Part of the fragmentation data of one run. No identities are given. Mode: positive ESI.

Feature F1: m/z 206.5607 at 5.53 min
81.071 ; intensité 306
105.035 ; intensité 861
106.037 ; intensité 506
125.997 ; intensité 275
138.058 ; intensité 319
141.044 ; intensité 400
147.112 ; intensité 406
155.054 ; intensité 375
160.992 ; intensité 319
169.110 ; intensité 368
173.114 ; intensité 312
179.009 ; intensité 306
184.178 ; intensité 300
186.044 ; intensité 356
189.168 ; intensité 219
191.028 ; intensité 312
194.094 ; intensité 350
195.050 ; intensité 999
196.120 ; intensité 437
197.016 ; intensité 556
199.187 ; intensité 350
204.059 ; intensité 400

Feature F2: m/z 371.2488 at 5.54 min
89.058 ; intensité 657
97.097 ; intensité 522
109.112 ; intensité 513
125.094 ; intensité 549
127.107 ; intensité 522
139.056 ; intensité 585
159.115 ; intensité 522
166.096 ; intensité 657
172.110 ; intensité 549
185.122 ; intensité 558
189.113 ; intensité 513
191.116 ; intensité 639
201.025 ; intensité 612
229.059 ; intensité 594
229.144 ; intensité 999
257.088 ; intensité 567
268.259 ; intensité 792
311.203 ; intensité 972
325.174 ; intensité 837
350.121 ; intensité 549
353.220 ; intensité 531
369.240 ; intensité 702

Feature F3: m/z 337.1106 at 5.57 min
95.010 ; intensité 62
107.049 ; intensité 70
107.090 ; intensité 52
119.088 ; intensité 60
121.066 ; intensité 70
138.920 ; intensité 51
149.093 ; intensité 68
150.054 ; intensité 58
207.143 ; intensité 54
212.088 ; intensité 79
221.121 ; intensité 53
225.119 ; intensité 47
229.068 ; intensité 52
230.118 ; intensité 49
261.102 ; intensité 57
264.127 ; intensité 70
319.228 ; intensité 103
321.181 ; intensité 49
335.157 ; intensité 65
335.220 ; intensité 285
335.264 ; intensité 48
337.106 ; intensité 999

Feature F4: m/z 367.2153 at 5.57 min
109.101 ; intensité 114
129.053 ; intensité 125
142.940 ; intensité 139
153.092 ; intensité 114
188.156 ; intensité 115
199.046 ; intensité 180
243.121 ; intensité 114
252.027 ; intensité 123
296.087 ; intensité 114
303.230 ; intensité 136
325.143 ; intensité 400
326.142 ; intensité 147
327.129 ; intensité 123
327.195 ; intensité 121
328.154 ; intensité 112
328.201 ; intensité 139
337.187 ; intensité 112
345.214 ; intensité 191
351.142 ; intensité 114
355.684 ; intensité 132
365.235 ; intensité 202
367.212 ; intensité 999

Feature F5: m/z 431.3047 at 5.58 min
107.090 ; intensité 195
137.101 ; intensité 212
171.122 ; intensité 198
177.109 ; intensité 334
187.139 ; intensité 235
195.129 ; intensité 204
209.130 ; intensité 184
221.147 ; intensité 224
244.069 ; intensité 209
280.260 ; intensité 195
307.213 ; intensité 184
313.083 ; intensité 212
349.239 ; intensité 198
349.301 ; intensité 311
351.131 ; intensité 280
367.146 ; intensité 328
389.265 ; intensité 184
393.229 ; intensité 235
406.986 ; intensité 229
428.179 ; intensité 289
429.191 ; intensité 999
429.263 ; intensité 543

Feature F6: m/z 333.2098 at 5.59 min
115.036 ; intensité 252
127.150 ; intensité 243
165.133 ; intensité 239
181.123 ; intensité 248
198.093 ; intensité 350
215.148 ; intensité 239
223.099 ; intensité 252
232.160 ; intensité 265
236.927 ; intensité 239
238.145 ; intensité 282
249.132 ; intensité 252
253.214 ; intensité 999
254.213 ; intensité 346
255.129 ; intensité 260
278.115 ; intensité 260
289.155 ; intensité 256
292.202 ; intensité 260
293.180 ; intensité 572
293.211 ; intensité 324
300.155 ; intensité 243
312.186 ; intensité 256
313.150 ; intensité 277

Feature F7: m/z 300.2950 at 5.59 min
82.074 ; intensité 407
95.089 ; intensité 395
100.077 ; intensité 352
104.083 ; intensité 388
113.057 ; intensité 370
117.055 ; intensité 999
117.071 ; intensité 419
120.839 ; intensité 345
125.100 ; intensité 413
149.134 ; intensité 401
160.118 ; intensité 352
164.086 ; intensité 456
183.065 ; intensité 376
195.135 ; intensité 426
210.116 ; intensité 438
226.218 ; intensité 382
243.211 ; intensité 413
253.195 ; intensité 808
255.155 ; intensité 450
273.159 ; intensité 438
290.172 ; intensité 357
298.245 ; intensité 426

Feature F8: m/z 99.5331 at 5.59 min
88.026 ; intensité 999
89.003 ; intensité 964

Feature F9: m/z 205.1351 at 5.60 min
80.003 ; intensité 352
100.077 ; intensité 307
107.089 ; intensité 426
116.903 ; intensité 199
149.151 ; intensité 358
163.075 ; intensité 284
164.098 ; intensité 312
166.049 ; intensité 375
178.125 ; intensité 324
183.127 ; intensité 244
187.146 ; intensité 324
193.091 ; intensité 199
203.110 ; intensité 312
205.132 ; intensité 999

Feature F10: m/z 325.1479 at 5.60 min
92.075 ; intensité 387
95.084 ; intensité 714
100.081 ; intensité 401
105.069 ; intensité 496
106.077 ; intensité 401
108.883 ; intensité 503
123.041 ; intensité 421
173.103 ; intensité 387
193.055 ; intensité 421
224.114 ; intensité 476
225.226 ; intensité 496
231.136 ; intensité 605
233.159 ; intensité 428
267.167 ; intensité 401
283.196 ; intensité 394
291.204 ; intensité 394
296.683 ; intensité 394
298.685 ; intensité 496
304.154 ; intensité 428
323.185 ; intensité 809
323.245 ; intensité 401
325.143 ; intensité 999

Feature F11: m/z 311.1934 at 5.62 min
85.104 ; intensité 452
99.081 ; intensité 350
101.059 ; intensité 287
109.104 ; intensité 667
113.098 ; intensité 600
139.113 ; intensité 287
141.129 ; intensité 291
144.007 ; intensité 296
155.101 ; intensité 282
161.124 ; intensité 278
171.118 ; intensité 336
189.108 ; intensité 300
191.147 ; intensité 278
209.113 ; intensité 296
222.122 ; intensité 305
227.074 ; intensité 305
273.176 ; intensité 296
277.218 ; intensité 524
292.164 ; intensité 291
293.139 ; intensité 300
293.212 ; intensité 582
295.228 ; intensité 999

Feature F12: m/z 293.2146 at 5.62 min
91.052 ; intensité 491
99.083 ; intensité 728
107.082 ; intensité 675
109.099 ; intensité 596
135.119 ; intensité 648
141.125 ; intensité 456
151.107 ; intensité 491
159.097 ; intensité 561
163.120 ; intensité 579
175.107 ; intensité 561
179.066 ; intensité 482
183.086 ; intensité 631
211.135 ; intensité 517
229.078 ; intensité 482
233.186 ; intensité 535
235.108 ; intensité 561
242.182 ; intensité 517
266.211 ; intensité 482
270.125 ; intensité 535
271.134 ; intensité 464
277.216 ; intensité 999
291.679 ; intensité 561

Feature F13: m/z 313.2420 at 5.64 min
95.087 ; intensité 193
99.081 ; intensité 206
100.117 ; intensité 144
113.094 ; intensité 181
114.071 ; intensité 144
121.104 ; intensité 193
123.121 ; intensité 179
135.112 ; intensité 293
139.113 ; intensité 191
149.061 ; intensité 195
149.098 ; intensité 153
151.113 ; intensité 159
165.127 ; intensité 260
169.124 ; intensité 206
261.086 ; intensité 140
277.218 ; intensité 757
278.219 ; intensité 187
279.233 ; intensité 210
295.229 ; intensité 999
296.225 ; intensité 155
296.294 ; intensité 326
297.228 ; intensité 159

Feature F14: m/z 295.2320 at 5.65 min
108.092 ; intensité 359
121.064 ; intensité 441
127.114 ; intensité 342
145.112 ; intensité 430
152.118 ; intensité 331
155.149 ; intensité 359
164.116 ; intensité 353
171.104 ; intensité 342
187.123 ; intensité 348
234.193 ; intensité 353
235.065 ; intensité 348
249.223 ; intensité 403
259.209 ; intensité 458
264.124 ; intensité 392
275.179 ; intensité 353
277.180 ; intensité 348
277.217 ; intensité 999
279.236 ; intensité 436
283.173 ; intensité 414
287.199 ; intensité 386
293.214 ; intensité 337
295.230 ; intensité 806

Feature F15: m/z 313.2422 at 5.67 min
85.106 ; intensité 415
111.081 ; intensité 506
113.097 ; intensité 570
139.115 ; intensité 478
141.128 ; intensité 500
149.062 ; intensité 795
149.097 ; intensité 422
156.054 ; intensité 429
157.122 ; intensité 429
163.116 ; intensité 450
171.103 ; intensité 457
189.114 ; intensité 535
221.094 ; intensité 436
237.120 ; intensité 549
245.083 ; intensité 514
268.264 ; intensité 577
277.214 ; intensité 893
279.234 ; intensité 703
293.206 ; intensité 514
295.233 ; intensité 999
295.289 ; intensité 485
311.207 ; intensité 549

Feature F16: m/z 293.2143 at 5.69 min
84.088 ; intensité 73
95.048 ; intensité 153
95.084 ; intensité 83
99.086 ; intensité 69
117.073 ; intensité 78
118.078 ; intensité 78
121.098 ; intensité 138
125.096 ; intensité 72
133.102 ; intensité 73
137.099 ; intensité 75
149.097 ; intensité 83
155.004 ; intensité 68
169.089 ; intensité 81
175.149 ; intensité 79
228.105 ; intensité 86
229.023 ; intensité 69
237.147 ; intensité 68
250.112 ; intensité 89
275.203 ; intensité 139
277.213 ; intensité 123
286.148 ; intensité 70
293.211 ; intensité 999

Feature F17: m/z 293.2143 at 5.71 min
95.050 ; intensité 69
99.084 ; intensité 80
127.111 ; intensité 72
135.081 ; intensité 64
141.068 ; intensité 87
149.098 ; intensité 67
151.114 ; intensité 244
153.129 ; intensité 65
157.105 ; intensité 63
185.130 ; intensité 72
210.811 ; intensité 74
211.135 ; intensité 77
219.177 ; intensité 71
223.130 ; intensité 101
230.075 ; intensité 81
231.203 ; intensité 81
262.161 ; intensité 88
274.136 ; intensité 67
275.201 ; intensité 128
277.180 ; intensité 96
280.943 ; intensité 76
293.213 ; intensité 999

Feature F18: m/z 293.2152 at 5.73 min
95.049 ; intensité 86
99.048 ; intensité 78
99.076 ; intensité 177
107.086 ; intensité 72
111.045 ; intensité 79
119.084 ; intensité 78
147.078 ; intensité 81
151.112 ; intensité 245
165.131 ; intensité 160
186.022 ; intensité 75
199.130 ; intensité 125
200.067 ; intensité 86
209.121 ; intensité 79
213.091 ; intensité 75
223.063 ; intensité 95
237.141 ; intensité 74
247.203 ; intensité 110
262.128 ; intensité 123
263.141 ; intensité 78
275.191 ; intensité 121
277.222 ; intensité 113
293.211 ; intensité 999

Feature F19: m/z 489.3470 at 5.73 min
118.082 ; intensité 48
125.095 ; intensité 48
133.089 ; intensité 61
161.081 ; intensité 50
213.167 ; intensité 49
221.156 ; intensité 46
227.138 ; intensité 46
261.156 ; intensité 48
315.112 ; intensité 48
333.204 ; intensité 61
355.147 ; intensité 48
402.737 ; intensité 47
419.200 ; intensité 85
428.761 ; intensité 47
442.189 ; intensité 94
451.895 ; intensité 49
473.364 ; intensité 66
486.952 ; intensité 63
487.261 ; intensité 80
487.307 ; intensité 182
487.380 ; intensité 48
489.340 ; intensité 999

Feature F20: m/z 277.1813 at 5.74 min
95.051 ; intensité 160
95.085 ; intensité 168
109.104 ; intensité 194
113.059 ; intensité 147
120.083 ; intensité 155
133.097 ; intensité 139
165.099 ; intensité 147
175.086 ; intensité 157
182.053 ; intensité 139
183.067 ; intensité 150
205.114 ; intensité 218
213.091 ; intensité 118
219.207 ; intensité 160
225.758 ; intensité 118
227.021 ; intensité 129
233.153 ; intensité 118
256.138 ; intensité 184
257.210 ; intensité 123
259.201 ; intensité 121
261.230 ; intensité 134
275.179 ; intensité 157
277.179 ; intensité 999

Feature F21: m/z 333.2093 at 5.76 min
85.104 ; intensité 696
99.076 ; intensité 550
145.127 ; intensité 786
149.095 ; intensité 539
195.115 ; intensité 629
197.083 ; intensité 629
207.100 ; intensité 516
216.138 ; intensité 774
225.062 ; intensité 595
226.114 ; intensité 528
229.059 ; intensité 617
255.237 ; intensité 595
263.077 ; intensité 629
265.146 ; intensité 999
275.199 ; intensité 640
286.087 ; intensité 528
287.174 ; intensité 617
289.195 ; intensité 550
291.148 ; intensité 662
293.206 ; intensité 561
315.114 ; intensité 528
316.228 ; intensité 842

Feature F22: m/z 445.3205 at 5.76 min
112.092 ; intensité 589
117.092 ; intensité 715
135.042 ; intensité 652
196.128 ; intensité 589
210.112 ; intensité 999
235.217 ; intensité 599
252.229 ; intensité 610
271.159 ; intensité 641
299.214 ; intensité 631
320.151 ; intensité 589
383.214 ; intensité 631
390.191 ; intensité 778
401.257 ; intensité 599
407.273 ; intensité 663
407.327 ; intensité 620
409.229 ; intensité 631
415.392 ; intensité 599
420.151 ; intensité 631
425.192 ; intensité 768
428.222 ; intensité 620
443.239 ; intensité 810
443.313 ; intensité 820

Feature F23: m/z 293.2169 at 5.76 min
133.072 ; intensité 542
147.077 ; intensité 581
151.108 ; intensité 533
155.068 ; intensité 466
159.114 ; intensité 523
169.081 ; intensité 495
170.113 ; intensité 609
175.133 ; intensité 476
178.143 ; intensité 514
182.107 ; intensité 542
211.135 ; intensité 571
214.966 ; intensité 542
235.101 ; intensité 514
248.017 ; intensité 647
253.211 ; intensité 514
261.204 ; intensité 466
265.179 ; intensité 523
274.097 ; intensité 542
274.173 ; intensité 742
276.203 ; intensité 504
277.206 ; intensité 637
291.196 ; intensité 999

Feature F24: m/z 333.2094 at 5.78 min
97.099 ; intensité 763
109.099 ; intensité 680
134.091 ; intensité 888
175.107 ; intensité 777
203.112 ; intensité 805
211.166 ; intensité 721
227.078 ; intensité 708
228.102 ; intensité 638
239.248 ; intensité 694
243.093 ; intensité 750
245.076 ; intensité 721
258.193 ; intensité 735
291.201 ; intensité 777
295.196 ; intensité 638
301.100 ; intensité 666
304.136 ; intensité 999
311.113 ; intensité 805
313.156 ; intensité 666
315.231 ; intensité 694
317.202 ; intensité 777
325.166 ; intensité 708
331.328 ; intensité 888

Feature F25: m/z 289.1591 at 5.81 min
109.103 ; intensité 20
147.085 ; intensité 16
154.850 ; intensité 16
159.024 ; intensité 25
172.951 ; intensité 20
175.072 ; intensité 19
175.104 ; intensité 23
177.031 ; intensité 72
181.838 ; intensité 21
195.043 ; intensité 22
227.108 ; intensité 25
233.091 ; intensité 160
234.101 ; intensité 14
235.886 ; intensité 15
237.251 ; intensité 15
251.104 ; intensité 39
257.148 ; intensité 22
266.061 ; intensité 26
269.232 ; intensité 16
272.150 ; intensité 17
287.193 ; intensité 22
289.155 ; intensité 999

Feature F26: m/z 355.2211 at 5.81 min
85.100 ; intensité 44
85.111 ; intensité 49
89.061 ; intensité 153
97.101 ; intensité 101
99.086 ; intensité 41
107.070 ; intensité 999
111.043 ; intensité 45
127.149 ; intensité 40
129.056 ; intensité 57
133.104 ; intensité 40
147.120 ; intensité 51
164.159 ; intensité 49
169.198 ; intensité 42
187.027 ; intensité 154
209.183 ; intensité 57
263.237 ; intensité 114
275.255 ; intensité 105
276.263 ; intensité 61
289.160 ; intensité 56
322.198 ; intensité 44
353.190 ; intensité 59
355.216 ; intensité 49

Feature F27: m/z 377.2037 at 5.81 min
81.075 ; intensité 25
133.088 ; intensité 26
135.081 ; intensité 26
167.110 ; intensité 24
169.017 ; intensité 24
177.112 ; intensité 24
195.126 ; intensité 40
246.068 ; intensité 30
291.199 ; intensité 24
294.216 ; intensité 24
297.241 ; intensité 999
298.244 ; intensité 148
307.175 ; intensité 41
317.145 ; intensité 26
319.229 ; intensité 26
343.262 ; intensité 26
348.146 ; intensité 30
348.228 ; intensité 27
357.205 ; intensité 26
357.262 ; intensité 28
375.216 ; intensité 48
375.256 ; intensité 35

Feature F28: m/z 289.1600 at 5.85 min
105.073 ; intensité 119
109.107 ; intensité 146
123.118 ; intensité 138
163.080 ; intensité 122
177.031 ; intensité 244
178.959 ; intensité 162
187.150 ; intensité 135
200.072 ; intensité 173
213.129 ; intensité 154
213.167 ; intensité 141
232.955 ; intensité 144
233.090 ; intensité 999
235.110 ; intensité 138
245.061 ; intensité 133
249.112 ; intensité 171
251.102 ; intensité 292
256.153 ; intensité 133
268.147 ; intensité 206
270.989 ; intensité 130
277.162 ; intensité 171
283.112 ; intensité 152
286.163 ; intensité 187

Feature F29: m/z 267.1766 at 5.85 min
97.101 ; intensité 60
98.931 ; intensité 64
98.985 ; intensité 999
99.050 ; intensité 57
107.895 ; intensité 53
111.116 ; intensité 54
116.993 ; intensité 63
133.106 ; intensité 70
155.050 ; intensité 107
155.148 ; intensité 75
158.039 ; intensité 95
161.138 ; intensité 59
184.070 ; intensité 57
185.122 ; intensité 56
191.116 ; intensité 53
206.954 ; intensité 56
211.111 ; intensité 101
223.204 ; intensité 53
249.219 ; intensité 79
250.225 ; intensité 69
251.200 ; intensité 68
257.135 ; intensité 58

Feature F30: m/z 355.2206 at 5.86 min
89.058 ; intensité 305
93.072 ; intensité 151
107.071 ; intensité 999
108.078 ; intensité 147
109.109 ; intensité 119
113.148 ; intensité 113
125.035 ; intensité 151
137.138 ; intensité 128
147.116 ; intensité 117
187.030 ; intensité 225
217.160 ; intensité 115
223.060 ; intensité 110
239.103 ; intensité 110
263.241 ; intensité 151
275.260 ; intensité 322
289.219 ; intensité 113
291.192 ; intensité 135
295.285 ; intensité 106
315.142 ; intensité 142
336.175 ; intensité 115
353.173 ; intensité 115
353.267 ; intensité 273

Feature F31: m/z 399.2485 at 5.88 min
89.061 ; intensité 200
97.105 ; intensité 32
99.115 ; intensité 56
107.073 ; intensité 55
113.131 ; intensité 43
133.087 ; intensité 127
151.098 ; intensité 515
152.099 ; intensité 62
173.101 ; intensité 32
213.218 ; intensité 34
239.110 ; intensité 34
253.159 ; intensité 33
257.242 ; intensité 90
258.249 ; intensité 39
296.296 ; intensité 215
297.294 ; intensité 35
298.227 ; intensité 34
319.285 ; intensité 999
320.287 ; intensité 265
321.284 ; intensité 36
347.219 ; intensité 33
397.240 ; intensité 34

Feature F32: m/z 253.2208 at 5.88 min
95.083 ; intensité 401
97.104 ; intensité 353
97.134 ; intensité 305
109.102 ; intensité 373
111.086 ; intensité 269
111.117 ; intensité 377
121.101 ; intensité 285
123.116 ; intensité 490
125.095 ; intensité 445
125.130 ; intensité 285
133.103 ; intensité 558
137.066 ; intensité 277
139.112 ; intensité 421
142.129 ; intensité 277
151.109 ; intensité 397
152.114 ; intensité 401
179.146 ; intensité 385
217.198 ; intensité 999
218.208 ; intensité 421
235.207 ; intensité 750
237.220 ; intensité 329
253.218 ; intensité 381

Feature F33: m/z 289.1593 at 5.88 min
95.083 ; intensité 186
98.977 ; intensité 147
109.031 ; intensité 110
151.121 ; intensité 94
165.097 ; intensité 120
171.103 ; intensité 99
193.077 ; intensité 115
193.124 ; intensité 108
206.133 ; intensité 157
208.130 ; intensité 97
210.904 ; intensité 106
217.119 ; intensité 127
219.095 ; intensité 150
233.094 ; intensité 235
235.138 ; intensité 134
249.150 ; intensité 94
253.222 ; intensité 94
267.121 ; intensité 122
273.146 ; intensité 157
277.157 ; intensité 127
287.215 ; intensité 115
289.156 ; intensité 999

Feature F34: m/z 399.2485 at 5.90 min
89.061 ; intensité 159
90.065 ; intensité 38
99.115 ; intensité 45
123.116 ; intensité 38
133.086 ; intensité 103
151.098 ; intensité 682
152.099 ; intensité 70
155.081 ; intensité 41
169.195 ; intensité 75
213.220 ; intensité 56
223.087 ; intensité 38
255.132 ; intensité 42
269.187 ; intensité 38
275.255 ; intensité 42
283.880 ; intensité 38
296.296 ; intensité 83
304.189 ; intensité 38
306.170 ; intensité 45
319.287 ; intensité 999
320.289 ; intensité 341
321.293 ; intensité 59
397.221 ; intensité 42

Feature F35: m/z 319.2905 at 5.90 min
85.104 ; intensité 223
89.060 ; intensité 999
91.069 ; intensité 211
97.107 ; intensité 421
99.120 ; intensité 240
107.069 ; intensité 274
127.145 ; intensité 287
133.086 ; intensité 417
151.097 ; intensité 986
157.107 ; intensité 253
180.048 ; intensité 329
189.118 ; intensité 236
213.109 ; intensité 219
218.203 ; intensité 236
233.113 ; intensité 303
257.155 ; intensité 232
257.225 ; intensité 312
283.163 ; intensité 249
289.155 ; intensité 329
298.148 ; intensité 219
317.213 ; intensité 350
319.286 ; intensité 261

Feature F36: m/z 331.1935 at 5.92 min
95.118 ; intensité 475
107.070 ; intensité 659
109.093 ; intensité 504
139.117 ; intensité 485
149.056 ; intensité 533
151.080 ; intensité 504
151.111 ; intensité 572
180.112 ; intensité 446
181.059 ; intensité 475
184.135 ; intensité 582
189.053 ; intensité 572
203.178 ; intensité 456
211.072 ; intensité 533
227.067 ; intensité 553
233.090 ; intensité 553
282.253 ; intensité 572
289.154 ; intensité 688
290.164 ; intensité 456
307.156 ; intensité 999
319.162 ; intensité 495
329.170 ; intensité 524
329.206 ; intensité 611

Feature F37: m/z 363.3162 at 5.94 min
89.057 ; intensité 788
107.084 ; intensité 249
111.123 ; intensité 244
151.087 ; intensité 272
179.117 ; intensité 249
193.163 ; intensité 244
195.127 ; intensité 455
207.094 ; intensité 249
219.142 ; intensité 244
251.125 ; intensité 258
252.248 ; intensité 277
262.180 ; intensité 258
263.077 ; intensité 305
287.111 ; intensité 314
287.216 ; intensité 324
315.167 ; intensité 277
319.180 ; intensité 272
339.981 ; intensité 263
342.694 ; intensité 281
344.269 ; intensité 249
361.233 ; intensité 389
363.314 ; intensité 999

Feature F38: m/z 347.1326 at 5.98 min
89.059 ; intensité 458
95.083 ; intensité 419
115.113 ; intensité 396
160.009 ; intensité 419
185.135 ; intensité 412
199.071 ; intensité 396
201.104 ; intensité 579
205.146 ; intensité 427
234.092 ; intensité 404
235.141 ; intensité 465
236.210 ; intensité 389
253.209 ; intensité 702
255.151 ; intensité 412
267.228 ; intensité 999
285.229 ; intensité 518
289.141 ; intensité 717
300.096 ; intensité 396
302.206 ; intensité 404
303.203 ; intensité 396
327.255 ; intensité 404
345.167 ; intensité 419
345.195 ; intensité 488

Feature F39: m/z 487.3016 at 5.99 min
89.060 ; intensité 114
133.087 ; intensité 210
169.193 ; intensité 93
225.094 ; intensité 78
227.128 ; intensité 96
239.148 ; intensité 236
249.109 ; intensité 98
254.128 ; intensité 85
307.226 ; intensité 93
345.204 ; intensité 89
383.152 ; intensité 129
407.335 ; intensité 999
408.341 ; intensité 373
409.353 ; intensité 115
412.214 ; intensité 92
419.171 ; intensité 146
456.276 ; intensité 95
465.225 ; intensité 81
471.344 ; intensité 95
485.281 ; intensité 216
485.327 ; intensité 102
487.297 ; intensité 157

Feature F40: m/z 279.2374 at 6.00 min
81.070 ; intensité 251
95.086 ; intensité 410
97.067 ; intensité 113
97.101 ; intensité 72
107.086 ; intensité 77
109.102 ; intensité 222
121.102 ; intensité 89
123.119 ; intensité 251
135.116 ; intensité 115
137.133 ; intensité 208
147.127 ; intensité 68
161.129 ; intensité 67
163.150 ; intensité 154
169.087 ; intensité 61
173.134 ; intensité 94
191.150 ; intensité 62
196.145 ; intensité 78
209.154 ; intensité 168
223.168 ; intensité 104
261.225 ; intensité 103
262.225 ; intensité 81
279.234 ; intensité 999

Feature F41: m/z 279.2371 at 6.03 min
81.071 ; intensité 999
95.087 ; intensité 800
97.100 ; intensité 214
109.102 ; intensité 852
119.088 ; intensité 178
121.101 ; intensité 394
123.120 ; intensité 656
131.085 ; intensité 187
135.116 ; intensité 298
137.137 ; intensité 472
151.150 ; intensité 235
165.156 ; intensité 328
173.130 ; intensité 470
183.151 ; intensité 184
191.137 ; intensité 180
200.103 ; intensité 214
223.176 ; intensité 319
246.137 ; intensité 211
247.134 ; intensité 199
249.131 ; intensité 199
261.224 ; intensité 250
262.228 ; intensité 271

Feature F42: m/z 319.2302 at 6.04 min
95.085 ; intensité 155
108.050 ; intensité 174
112.079 ; intensité 180
113.036 ; intensité 189
116.030 ; intensité 192
141.134 ; intensité 158
143.084 ; intensité 183
151.112 ; intensité 168
189.075 ; intensité 207
207.049 ; intensité 155
224.131 ; intensité 165
227.064 ; intensité 155
244.890 ; intensité 171
252.080 ; intensité 155
299.168 ; intensité 213
299.221 ; intensité 158
300.696 ; intensité 235
301.227 ; intensité 180
304.164 ; intensité 222
309.680 ; intensité 174
317.212 ; intensité 158
319.226 ; intensité 999

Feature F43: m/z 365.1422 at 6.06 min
85.111 ; intensité 72
125.098 ; intensité 79
161.147 ; intensité 98
190.047 ; intensité 71
208.175 ; intensité 80
221.153 ; intensité 64
238.144 ; intensité 77
245.127 ; intensité 70
249.203 ; intensité 64
301.097 ; intensité 75
312.252 ; intensité 63
314.182 ; intensité 71
317.163 ; intensité 68
317.209 ; intensité 67
327.198 ; intensité 67
327.223 ; intensité 80
331.282 ; intensité 75
343.210 ; intensité 73
345.235 ; intensité 90
353.233 ; intensité 102
363.221 ; intensité 125
365.138 ; intensité 999

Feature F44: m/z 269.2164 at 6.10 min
107.086 ; intensité 262
109.105 ; intensité 256
113.095 ; intensité 210
121.103 ; intensité 211
123.119 ; intensité 164
125.099 ; intensité 159
127.079 ; intensité 106
133.106 ; intensité 208
135.116 ; intensité 283
137.099 ; intensité 162
145.127 ; intensité 107
149.137 ; intensité 204
155.142 ; intensité 170
159.119 ; intensité 170
175.149 ; intensité 109
205.199 ; intensité 999
206.201 ; intensité 171
215.185 ; intensité 252
233.191 ; intensité 580
234.195 ; intensité 188
251.200 ; intensité 216
269.213 ; intensité 170

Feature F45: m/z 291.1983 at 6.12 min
83.087 ; intensité 49
85.100 ; intensité 35
89.059 ; intensité 35
97.097 ; intensité 49
110.108 ; intensité 46
131.093 ; intensité 49
149.025 ; intensité 80
165.086 ; intensité 43
167.037 ; intensité 36
191.149 ; intensité 42
195.098 ; intensité 36
229.150 ; intensité 39
237.209 ; intensité 35
241.185 ; intensité 33
249.134 ; intensité 35
265.066 ; intensité 34
271.172 ; intensité 61
272.163 ; intensité 41
272.229 ; intensité 43
275.179 ; intensité 37
289.114 ; intensité 34
291.194 ; intensité 999

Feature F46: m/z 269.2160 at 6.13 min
85.063 ; intensité 276
111.079 ; intensité 242
119.089 ; intensité 247
121.101 ; intensité 422
123.116 ; intensité 293
125.133 ; intensité 251
131.087 ; intensité 297
137.127 ; intensité 247
145.105 ; intensité 360
178.173 ; intensité 242
189.168 ; intensité 242
195.176 ; intensité 280
205.197 ; intensité 999
206.195 ; intensité 268
215.182 ; intensité 631
224.209 ; intensité 251
225.086 ; intensité 247
228.199 ; intensité 309
233.193 ; intensité 351
234.193 ; intensité 397
236.131 ; intensité 268
251.234 ; intensité 255

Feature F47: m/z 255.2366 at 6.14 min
93.069 ; intensité 457
96.087 ; intensité 211
97.099 ; intensité 322
99.119 ; intensité 180
101.061 ; intensité 205
109.098 ; intensité 358
111.083 ; intensité 199
121.100 ; intensité 247
125.131 ; intensité 214
149.131 ; intensité 460
153.128 ; intensité 271
157.122 ; intensité 310
163.150 ; intensité 376
167.149 ; intensité 451
185.157 ; intensité 340
195.176 ; intensité 316
195.210 ; intensité 238
207.980 ; intensité 226
219.168 ; intensité 190
219.213 ; intensité 999
220.212 ; intensité 325
237.224 ; intensité 497

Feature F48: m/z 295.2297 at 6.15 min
109.102 ; intensité 137
119.089 ; intensité 135
123.080 ; intensité 128
127.152 ; intensité 126
135.114 ; intensité 324
139.117 ; intensité 187
143.101 ; intensité 164
152.109 ; intensité 164
161.129 ; intensité 203
163.029 ; intensité 142
173.129 ; intensité 146
175.152 ; intensité 155
177.138 ; intensité 175
179.145 ; intensité 675
195.146 ; intensité 166
208.078 ; intensité 151
233.152 ; intensité 149
237.215 ; intensité 160
264.133 ; intensité 144
277.219 ; intensité 497
293.209 ; intensité 207
295.226 ; intensité 999

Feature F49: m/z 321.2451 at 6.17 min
81.071 ; intensité 96
97.104 ; intensité 88
109.103 ; intensité 77
111.120 ; intensité 74
113.019 ; intensité 60
117.087 ; intensité 62
119.088 ; intensité 62
133.094 ; intensité 57
135.113 ; intensité 84
151.145 ; intensité 60
157.117 ; intensité 79
167.189 ; intensité 89
183.072 ; intensité 78
185.146 ; intensité 58
243.121 ; intensité 69
249.212 ; intensité 78
253.123 ; intensité 66
263.232 ; intensité 163
281.248 ; intensité 119
289.171 ; intensité 83
300.154 ; intensité 84
321.242 ; intensité 999

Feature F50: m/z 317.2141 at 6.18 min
95.085 ; intensité 113
97.101 ; intensité 83
99.030 ; intensité 69
117.072 ; intensité 72
125.095 ; intensité 66
145.083 ; intensité 80
169.128 ; intensité 60
197.152 ; intensité 82
201.044 ; intensité 64
220.106 ; intensité 66
227.054 ; intensité 82
227.141 ; intensité 59
253.253 ; intensité 77
255.211 ; intensité 60
263.238 ; intensité 76
269.105 ; intensité 60
281.246 ; intensité 66
284.144 ; intensité 67
297.155 ; intensité 88
304.157 ; intensité 75
306.696 ; intensité 61
317.210 ; intensité 999

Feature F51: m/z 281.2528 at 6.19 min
85.100 ; intensité 248
95.084 ; intensité 440
97.102 ; intensité 366
115.078 ; intensité 337
125.133 ; intensité 429
126.146 ; intensité 248
133.102 ; intensité 440
134.103 ; intensité 252
135.115 ; intensité 551
147.116 ; intensité 318
153.167 ; intensité 418
166.137 ; intensité 252
167.146 ; intensité 314
169.121 ; intensité 385
175.146 ; intensité 466
179.178 ; intensité 311
183.134 ; intensité 252
199.171 ; intensité 422
211.165 ; intensité 403
245.225 ; intensité 999
263.233 ; intensité 833
281.250 ; intensité 507

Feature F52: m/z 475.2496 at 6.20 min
119.029 ; intensité 448
133.096 ; intensité 531
177.114 ; intensité 442
177.207 ; intensité 500
179.111 ; intensité 423
195.124 ; intensité 858
218.076 ; intensité 436
232.141 ; intensité 455
254.141 ; intensité 429
257.151 ; intensité 448
266.178 ; intensité 416
316.168 ; intensité 506
340.175 ; intensité 423
340.230 ; intensité 436
345.160 ; intensité 442
347.667 ; intensité 429
424.772 ; intensité 883
432.246 ; intensité 442
438.296 ; intensité 461
459.285 ; intensité 480
468.218 ; intensité 461
473.311 ; intensité 999

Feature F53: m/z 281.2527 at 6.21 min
97.100 ; intensité 577
107.085 ; intensité 458
111.118 ; intensité 520
112.121 ; intensité 275
119.092 ; intensité 234
125.133 ; intensité 198
129.103 ; intensité 201
133.100 ; intensité 230
135.118 ; intensité 313
139.110 ; intensité 195
139.151 ; intensité 304
141.132 ; intensité 201
152.119 ; intensité 225
161.132 ; intensité 458
165.161 ; intensité 198
169.163 ; intensité 195
189.161 ; intensité 319
192.182 ; intensité 216
197.150 ; intensité 523
221.223 ; intensité 245
245.226 ; intensité 845
263.237 ; intensité 999

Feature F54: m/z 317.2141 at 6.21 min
96.052 ; intensité 34
111.116 ; intensité 41
123.122 ; intensité 36
135.118 ; intensité 47
149.063 ; intensité 42
174.063 ; intensité 42
174.123 ; intensité 45
195.026 ; intensité 35
232.118 ; intensité 47
255.221 ; intensité 55
262.148 ; intensité 38
268.153 ; intensité 57
273.219 ; intensité 40
277.167 ; intensité 36
286.134 ; intensité 39
287.155 ; intensité 47
296.138 ; intensité 52
299.161 ; intensité 148
300.831 ; intensité 50
314.045 ; intensité 48
315.182 ; intensité 36
317.210 ; intensité 999

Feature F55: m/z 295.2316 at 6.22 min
93.067 ; intensité 110
93.088 ; intensité 118
95.087 ; intensité 218
99.082 ; intensité 122
109.102 ; intensité 191
113.097 ; intensité 147
123.118 ; intensité 188
128.067 ; intensité 112
133.104 ; intensité 201
135.135 ; intensité 115
147.119 ; intensité 145
161.131 ; intensité 157
178.157 ; intensité 110
179.145 ; intensité 287
181.123 ; intensité 115
241.193 ; intensité 137
259.202 ; intensité 137
277.218 ; intensité 999
278.223 ; intensité 250
279.236 ; intensité 179
293.207 ; intensité 120
295.230 ; intensité 446

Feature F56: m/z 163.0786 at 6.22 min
97.989 ; intensité 97
105.033 ; intensité 682
106.036 ; intensité 125
122.062 ; intensité 100
131.046 ; intensité 107
131.958 ; intensité 132
144.000 ; intensité 120
163.077 ; intensité 999

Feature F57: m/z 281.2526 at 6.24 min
83.086 ; intensité 375
93.073 ; intensité 497
97.100 ; intensité 682
109.101 ; intensité 322
111.082 ; intensité 590
111.116 ; intensité 580
125.133 ; intensité 448
129.094 ; intensité 317
137.097 ; intensité 463
139.148 ; intensité 975
147.117 ; intensité 643
149.132 ; intensité 556
151.114 ; intensité 536
161.134 ; intensité 678
169.162 ; intensité 697
175.149 ; intensité 478
183.138 ; intensité 658
189.164 ; intensité 565
219.212 ; intensité 424
237.223 ; intensité 999
245.227 ; intensité 482
263.239 ; intensité 955

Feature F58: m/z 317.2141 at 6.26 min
99.082 ; intensité 722
121.101 ; intensité 694
128.985 ; intensité 902
149.090 ; intensité 847
173.132 ; intensité 874
192.141 ; intensité 847
198.118 ; intensité 999
205.197 ; intensité 680
225.130 ; intensité 777
239.097 ; intensité 611
242.144 ; intensité 722
245.064 ; intensité 638
256.198 ; intensité 722
263.238 ; intensité 971
264.233 ; intensité 638
267.138 ; intensité 777
269.245 ; intensité 750
281.243 ; intensité 833
294.154 ; intensité 611
294.988 ; intensité 750
297.238 ; intensité 624
315.189 ; intensité 624

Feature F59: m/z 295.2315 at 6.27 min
90.976 ; intensité 267
95.050 ; intensité 262
95.085 ; intensité 313
107.091 ; intensité 249
109.060 ; intensité 253
123.122 ; intensité 244
139.080 ; intensité 235
143.084 ; intensité 249
149.134 ; intensité 235
163.070 ; intensité 341
165.129 ; intensité 244
208.224 ; intensité 272
215.022 ; intensité 281
249.222 ; intensité 281
250.218 ; intensité 239
265.163 ; intensité 322
277.214 ; intensité 723
278.220 ; intensité 700
280.760 ; intensité 276
283.169 ; intensité 341
293.218 ; intensité 529
295.227 ; intensité 999

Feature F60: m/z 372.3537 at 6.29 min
84.962 ; intensité 63
142.121 ; intensité 59
149.097 ; intensité 60
206.113 ; intensité 70
226.117 ; intensité 65
248.117 ; intensité 65
283.263 ; intensité 965
284.264 ; intensité 235
285.274 ; intensité 90
304.160 ; intensité 61
319.292 ; intensité 58
329.662 ; intensité 61
336.328 ; intensité 71
353.181 ; intensité 73
353.300 ; intensité 61
353.705 ; intensité 66
354.308 ; intensité 62
355.330 ; intensité 77
356.217 ; intensité 75
356.285 ; intensité 81
361.196 ; intensité 60
372.350 ; intensité 999

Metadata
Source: Homo sapiens
Instrument: maXis
Method: maXis Impact, ESI positive
Extract: ethanol-water (1:1)
Material: phone surface swab
Time: 4 months after first collection (Time2)
Title: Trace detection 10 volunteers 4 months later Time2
